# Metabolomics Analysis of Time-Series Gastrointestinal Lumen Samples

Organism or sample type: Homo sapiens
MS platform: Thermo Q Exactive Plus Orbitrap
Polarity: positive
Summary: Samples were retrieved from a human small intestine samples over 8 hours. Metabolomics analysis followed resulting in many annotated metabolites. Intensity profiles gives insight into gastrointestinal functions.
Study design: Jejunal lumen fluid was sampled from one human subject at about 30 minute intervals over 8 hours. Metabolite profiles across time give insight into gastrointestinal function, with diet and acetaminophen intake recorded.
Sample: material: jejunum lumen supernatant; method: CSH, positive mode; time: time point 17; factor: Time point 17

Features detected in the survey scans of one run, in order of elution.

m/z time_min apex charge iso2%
252.0469 4.20 1.4e5 - -
424.8983 4.21 1.9e5 - -
258.0986 4.21 1.8e5 - -
675.5463 4.22 6.0e5 1 7
214.1129 4.22 1.7e5 - -
198.1964 4.23 1.4e5 - -
141.1392 4.24 1.1e5 - -
352.8991 4.25 2.7e5 - -
258.1509 4.25 1.2e5 - -
122.0969 4.26 1.1e5 - -
806.5583 4.27 5.3e5 1 16
214.0323 4.27 6.2e5 - -
712.5534 4.27 1.5e5 1 -
398.8993 4.27 1.4e5 - -
198.1967 4.29 1.3e5 - -
804.5560 4.30 3.5e5 1 -
135.1021 4.30 6.0e5 - -
214.1166 4.30 1.4e5 - -
869.6521 4.31 4.1e5 - -
340.3589 4.31 2.4e5 - -
701.5619 4.31 1.9e5 1 -
214.0670 4.31 1.4e5 - -
366.3745 4.32 6.2e5 1 -
131.1629 4.32 5.8e5 - -
778.5411 4.32 2.8e5 1 -
350.2554 4.32 1.9e5 - -
422.3281 4.32 1.6e5 - -
700.4915 4.32 1.5e5 - -
196.1189 4.32 1.1e5 - -
683.3359 4.32 1.1e5 - -
139.1235 4.33 6.3e5 - -
537.3314 4.33 3.8e5 1 -
751.3229 4.33 1.8e5 1 -
531.4834 4.33 1.7e5 - -
158.0353 4.33 1.4e5 - -
359.3283 4.33 1.3e5 - -
488.4331 4.33 1.2e5 - -
615.3481 4.34 4.1e5 1 -
196.1801 4.34 1.7e5 - -
197.1682 4.34 1.4e5 - -
677.3184 4.34 1.3e5 - -
198.1957 4.34 1.3e5 - -
304.1760 4.34 1.1e5 - -
236.1686 4.34 3.1e5 - -
870.6557 4.34 2.7e5 1 -
748.5567 4.34 2.6e5 1 -
541.3434 4.34 1.7e5 - -
609.3309 4.34 1.5e5 - -
710.4929 4.34 1.5e5 - -
294.2439 4.34 1.4e5 - -
140.0687 4.34 1.4e5 - -
605.3194 4.34 1.3e5 - -
516.4638 4.34 1.2e5 - -
530.4799 4.35 4.5e5 - -
807.5609 4.35 2.5e5 1 -
472.4743 4.35 1.9e5 - -
539.3285 4.35 1.5e5 - -
466.3002 4.35 1.5e5 - -
494.4130 4.35 1.5e5 - -
741.2942 4.35 1.2e5 - -
214.1501 4.36 5.2e5 - -
765.5842 4.36 1.1e5 - -
242.1218 4.37 2.0e5 - -
429.3742 4.37 3.3e5 1 -
450.3608 4.37 1.6e5 - -
766.5419 4.37 1.5e5 - -
469.3672 4.38 3.2e5 1 -
216.9236 4.39 4.5e5 - -
294.9402 4.39 2.4e5 - -
528.5007 4.39 1.5e5 1 -
460.2711 4.39 1.1e5 - -
297.2631 4.39 1.1e5 - -
705.5807 4.39 1.1e5 - -
472.4380 4.40 6.2e5 1 -
449.3616 4.40 4.0e5 - -
427.3799 4.40 3.6e5 1 -
444.4064 4.40 3.0e5 1 -
480.3967 4.40 2.0e5 - -
218.9207 4.40 1.8e5 - -
424.8984 4.40 1.8e5 - -
514.4850 4.40 1.8e5 - -
704.5254 4.40 7.3e5 1 11
804.5564 4.40 6.2e5 1 -
390.3381 4.40 5.3e5 1 -
435.3963 4.40 3.0e5 1 -
442.3556 4.40 2.1e5 - -
472.9039 4.40 2.0e5 - -
159.0272 4.40 1.5e5 - -
196.2202 4.40 1.1e5 - -
214.1471 4.41 6.7e5 1 -
398.8991 4.41 1.4e5 - -
608.8791 4.41 1.4e5 - -
237.0773 4.41 1.1e5 - -
188.0549 4.42 2.9e5 - -
302.1418 4.42 1.1e5 - -
772.5524 4.43 6.3e5 1 -
677.5620 4.43 4.3e5 1 -
125.1078 4.43 4.0e5 - -
142.0044 4.43 3.9e5 - -
420.8867 4.43 2.3e5 - -
540.8915 4.43 1.8e5 - -
742.5406 4.43 1.1e5 - -
614.4115 4.43 1.1e5 1 -
278.8944 4.44 1.9e5 - -
466.8870 4.44 1.3e5 - -
731.5961 4.44 6.3e5 1 15
214.0713 4.44 2.5e5 - -
548.4695 4.44 2.1e5 1 -
213.2287 4.44 1.7e5 - -
336.2523 4.44 1.6e5 - -
736.5521 4.44 1.4e5 - -
346.8823 4.44 1.3e5 - -
447.3486 4.45 7.3e5 1 -
534.4539 4.45 3.1e5 1 -
457.3097 4.45 1.5e5 - -
488.8745 4.45 1.3e5 - -
239.2257 4.45 1.3e5 - -
808.5730 4.45 1.1e5 - -
469.3307 4.46 5.6e5 1 -
430.9154 4.46 4.1e5 - -
441.3356 4.46 2.0e5 - -
485.3043 4.46 1.1e5 - -
456.8581 4.46 1.1e5 - -
352.8990 4.47 2.4e5 - -
225.2101 4.47 2.1e5 - -
198.1785 4.47 1.6e5 - -
534.8748 4.47 1.4e5 - -
214.1518 4.48 2.8e5 - -
252.0468 4.48 1.3e5 - -
214.0336 4.49 6.7e5 - -
429.2419 4.49 6.2e5 1 -
774.5665 4.49 1.1e5 - -
462.1485 4.50 6.0e5 1 17
362.9277 4.50 4.3e5 - -
214.1165 4.50 1.3e5 - -
414.8703 4.50 1.2e5 - -
196.1191 4.50 1.1e5 - -
383.3324 4.50 1.3e5 - -
445.1220 4.50 1.3e5 - -
214.0598 4.50 1.3e5 - -
830.5734 4.50 1.1e5 - -
354.8961 4.50 1.1e5 - -
689.5612 4.51 6.2e5 1 -
159.0272 4.51 1.1e5 - -
742.5408 4.52 1.6e5 1 -
820.5117 4.52 1.5e5 1 -
178.1234 4.52 1.4e5 - -
752.5233 4.53 4.0e5 1 -
688.5540 4.53 3.4e5 - -
196.1621 4.54 1.3e5 - -
847.6074 4.54 1.1e5 - -
214.0644 4.54 1.5e5 - -
570.5495 4.54 1.5e5 1 -
196.1798 4.54 1.4e5 - -
139.1235 4.55 6.8e5 - -
214.0306 4.55 5.4e5 - -
809.5771 4.55 2.2e5 1 -
198.1788 4.55 1.6e5 - -
186.2225 4.55 1.2e5 - -
173.0792 4.55 1.1e5 - -
220.9352 4.57 2.6e5 - -
356.9108 4.57 2.5e5 - -
731.5962 4.57 3.7e5 1 -
758.5312 4.57 1.6e5 1 -
736.5519 4.58 3.4e5 1 -
198.1966 4.58 1.5e5 - -
759.6270 4.58 1.2e5 - -
792.5572 4.59 3.0e5 1 -
213.2280 4.59 1.8e5 - -
144.1752 4.59 1.4e5 - -
553.3922 4.60 6.3e5 1 -
692.5254 4.60 6.0e5 1 -
531.4101 4.60 5.1e5 1 -
576.4684 4.60 3.1e5 1 -
618.5156 4.60 2.1e5 - -
632.5314 4.60 2.0e5 1 -
696.5589 4.60 1.4e5 1 -
196.1805 4.61 1.9e5 - -
213.2332 4.61 1.1e5 - -
214.0361 4.62 4.8e5 - -
846.5273 4.62 4.1e5 1 -
189.1358 4.62 1.3e5 - -
836.4982 4.63 1.4e5 - -
210.0592 4.63 1.2e5 - -
214.1132 4.64 1.6e5 - -
870.5277 4.64 7.5e5 1 21
828.5555 4.64 3.6e5 1 14
449.3393 4.64 2.9e5 - -
195.1357 4.64 2.0e5 - -
860.4982 4.64 1.7e5 1 -
896.5424 4.64 1.5e5 1 -
803.0409 4.64 1.5e5 - -
818.5133 4.64 1.5e5 - -
791.0404 4.64 1.4e5 - -
195.1412 4.64 1.1e5 - -
436.3288 4.65 1.9e5 - -
153.1392 4.65 1.6e5 - -
138.1283 4.65 1.2e5 - -
808.5769 4.68 5.9e5 1 -
214.0714 4.68 3.2e5 - -
